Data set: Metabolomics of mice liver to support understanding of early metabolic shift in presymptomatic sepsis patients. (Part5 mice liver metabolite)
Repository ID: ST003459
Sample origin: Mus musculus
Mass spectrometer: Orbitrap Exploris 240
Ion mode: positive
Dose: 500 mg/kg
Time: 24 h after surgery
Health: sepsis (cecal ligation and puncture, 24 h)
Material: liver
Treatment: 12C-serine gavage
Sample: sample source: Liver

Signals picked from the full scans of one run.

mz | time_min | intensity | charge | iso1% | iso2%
207.097 | 1.23 | 1.3e5 | - | - | -
162.076 | 1.23 | 1.2e5 | - | - | -
114.066 | 1.23 | 9.6e4 | - | - | -
160.097 | 1.24 | 6.9e5 | - | - | -
262.151 | 1.24 | 2.5e5 | - | - | -
175.058 | 1.25 | 4.2e5 | - | - | -
162.112 | 1.25 | 2.2e5 | - | - | -
153.076 | 1.25 | 1.1e5 | - | - | -
69.034 | 1.25 | 7.6e4 | - | - | -
90.091 | 1.26 | 1.2e5 | - | - | -
148.114 | 1.26 | 1.0e5 | - | - | -
135.065 | 1.26 | 7.9e4 | - | - | -
163.060 | 1.27 | 5.3e5 | 1 | 7 | -
115.963 | 1.27 | 1.3e5 | - | - | -
310.113 | 1.27 | 8.2e4 | - | - | -
235.165 | 1.29 | 4.6e5 | - | - | -
127.039 | 1.29 | 1.9e5 | - | - | -
119.084 | 1.29 | 1.8e5 | - | - | -
156.042 | 1.29 | 9.6e4 | - | - | -
140.068 | 1.29 | 9.6e4 | - | - | -
72.937 | 1.29 | 8.5e4 | - | - | -
99.044 | 1.29 | 8.1e4 | - | - | -
159.076 | 1.30 | 3.4e5 | - | - | -
176.103 | 1.30 | 3.2e5 | - | - | -
175.083 | 1.30 | 2.6e5 | - | - | -
166.053 | 1.30 | 2.6e5 | - | - | -
249.037 | 1.30 | 1.1e5 | - | - | -
146.081 | 1.31 | 3.6e5 | - | - | -
189.016 | 1.31 | 2.3e5 | - | - | -
233.063 | 1.31 | 2.1e5 | - | - | -
210.097 | 1.31 | 1.6e5 | - | - | -
262.103 | 1.31 | 9.5e4 | - | - | -
228.108 | 1.31 | 9.2e4 | - | - | -
168.087 | 1.32 | 7.0e5 | - | - | -
150.076 | 1.32 | 2.2e5 | - | - | -
133.050 | 1.32 | 1.4e5 | - | - | -
132.066 | 1.32 | 9.9e4 | - | - | -
250.985 | 1.32 | 8.5e4 | - | - | -
222.097 | 1.33 | 9.5e5 | - | - | -
138.055 | 1.33 | 4.4e5 | - | - | -
168.066 | 1.33 | 4.0e5 | - | - | -
218.114 | 1.33 | 3.0e5 | - | - | -
177.087 | 1.34 | 1.6e5 | - | - | -
114.066 | 1.34 | 7.7e4 | - | - | -
170.092 | 1.35 | 1.4e5 | - | - | -
159.051 | 1.36 | 2.9e5 | - | - | -
144.102 | 1.36 | 2.2e5 | - | - | -
116.045 | 1.36 | 2.1e5 | - | - | -
181.033 | 1.36 | 2.0e5 | - | - | -
118.943 | 1.36 | 1.6e5 | - | - | -
88.047 | 1.36 | 1.6e5 | - | - | -
276.167 | 1.36 | 1.2e5 | - | - | -
115.037 | 1.38 | 2.3e5 | - | - | -
114.055 | 1.38 | 2.0e5 | - | - | -
69.137 | 1.39 | 9.4e5 | - | - | -
172.166 | 1.39 | 7.7e5 | - | - | -
111.148 | 1.39 | 5.8e5 | - | - | -
89.964 | 1.39 | 5.2e5 | - | - | -
73.969 | 1.39 | 3.5e5 | - | - | -
66.116 | 1.39 | 1.7e5 | - | - | -
68.130 | 1.39 | 1.7e5 | - | - | -
66.115 | 1.39 | 1.6e5 | - | - | -
68.129 | 1.39 | 1.5e5 | - | - | -
158.962 | 1.39 | 1.1e5 | - | - | -
163.110 | 1.40 | 7.9e5 | - | - | -
119.959 | 1.40 | 1.7e5 | - | - | -
159.946 | 1.40 | 9.7e4 | - | - | -
69.045 | 1.41 | 5.7e5 | - | - | -
188.176 | 1.41 | 3.0e5 | - | - | -
203.086 | 1.41 | 2.8e5 | - | - | -
129.066 | 1.41 | 2.2e5 | - | - | -
146.938 | 1.41 | 7.7e4 | - | - | -
72.961 | 1.41 | 7.5e4 | - | - | -
186.113 | 1.42 | 1.6e5 | - | - | -
203.053 | 1.42 | 1.4e5 | - | - | -
198.097 | 1.42 | 8.4e4 | - | - | -
138.054 | 1.43 | 3.8e5 | - | - | -
88.076 | 1.43 | 2.8e5 | - | - | -
304.162 | 1.43 | 2.6e5 | - | - | -
76.076 | 1.43 | 1.1e5 | - | - | -
462.825 | 1.43 | 7.8e4 | - | - | -
222.097 | 1.46 | 4.5e5 | - | - | -
161.092 | 1.46 | 2.0e5 | - | - | -
357.123 | 1.46 | 9.5e4 | - | - | -
252.144 | 1.46 | 8.3e4 | - | - | -
337.161 | 1.47 | 9.1e5 | 1 | 15 | -
215.995 | 1.47 | 4.7e5 | - | - | -
162.076 | 1.47 | 3.3e5 | - | - | -
117.068 | 1.47 | 2.1e5 | - | - | -
210.089 | 1.47 | 8.2e4 | - | - | -
175.071 | 1.48 | 8.6e5 | 1 | 7 | -
120.066 | 1.49 | 9.9e4 | - | - | -
173.042 | 1.50 | 5.0e5 | - | - | -
260.053 | 1.50 | 3.9e5 | - | - | -
168.087 | 1.50 | 3.1e5 | - | - | -
144.066 | 1.50 | 2.9e5 | - | - | -
126.055 | 1.50 | 2.7e5 | 1 | 7 | -
84.044 | 1.50 | 2.6e5 | - | - | -
465.169 | 1.50 | 1.9e5 | - | - | -
150.076 | 1.50 | 1.3e5 | - | - | -
